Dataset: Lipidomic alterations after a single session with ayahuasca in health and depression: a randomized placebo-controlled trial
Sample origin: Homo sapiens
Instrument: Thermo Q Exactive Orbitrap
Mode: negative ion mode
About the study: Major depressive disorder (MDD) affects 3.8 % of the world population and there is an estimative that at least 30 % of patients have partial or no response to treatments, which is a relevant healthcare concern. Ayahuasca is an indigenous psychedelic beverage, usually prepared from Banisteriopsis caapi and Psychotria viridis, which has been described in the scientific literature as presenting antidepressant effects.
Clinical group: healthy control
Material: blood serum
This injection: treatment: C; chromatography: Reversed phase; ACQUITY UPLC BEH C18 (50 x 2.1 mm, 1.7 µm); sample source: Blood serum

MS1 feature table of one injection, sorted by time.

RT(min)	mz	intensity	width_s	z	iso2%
13.29	550.9204	2.2e5	9	-	-
13.29	250.9171	1.7e5	4	-	-
13.31	468.3086	3.7e5	23	-	-
13.31	169.0506	3.1e5	30	-	-
13.31	199.0611	3.0e5	22	-	-
13.31	314.9279	2.8e5	11	-	-
13.31	140.9720	2.8e5	17	-	-
13.31	678.9580	2.7e5	15	-	-
13.31	196.9514	2.5e5	11	-	-
13.31	315.0398	2.3e5	6	-	-
13.31	199.0527	2.3e5	8	-	-
13.31	141.0243	2.2e5	14	-	-
13.31	500.9388	2.1e5	9	-	-
13.31	385.0428	1.9e5	7	-	-
13.32	596.9574	4.3e5	17	-	-
13.32	193.9620	3.9e5	28	-	-
13.32	141.0115	3.8e5	34	-	-
13.32	224.0233	3.6e5	17	-	-
13.32	523.3306	2.4e5	7	-	-
13.32	328.8848	1.9e5	6	-	-
13.33	452.2940	4.0e5	17	-	-
13.33	303.0399	3.3e5	14	-	-
13.33	129.9758	3.1e5	12	-	-
13.33	286.0031	2.8e5	22	-	-
13.33	173.9575	2.8e5	13	-	-
13.33	516.9518	2.4e5	12	-	-
13.33	449.0976	2.1e5	24	-	-
13.33	506.9552	1.9e5	9	-	-
13.33	297.1343	1.8e5	9	-	-
13.33	431.0301	1.7e5	4	-	-
13.33	156.0014	1.7e5	10	-	-
13.33	228.2050	1.6e5	8	-	-
13.34	205.9620	3.3e5	9	-	-
13.34	424.9521	3.2e5	12	-	-
13.34	304.9641	2.0e5	7	-	-
13.34	260.9815	1.9e5	11	-	-
13.35	613.0022	3.9e5	5	-	-
13.35	373.0105	3.7e5	14	-	-
13.35	216.9204	3.0e5	5	-	-
13.35	385.0022	3.0e5	15	-	-
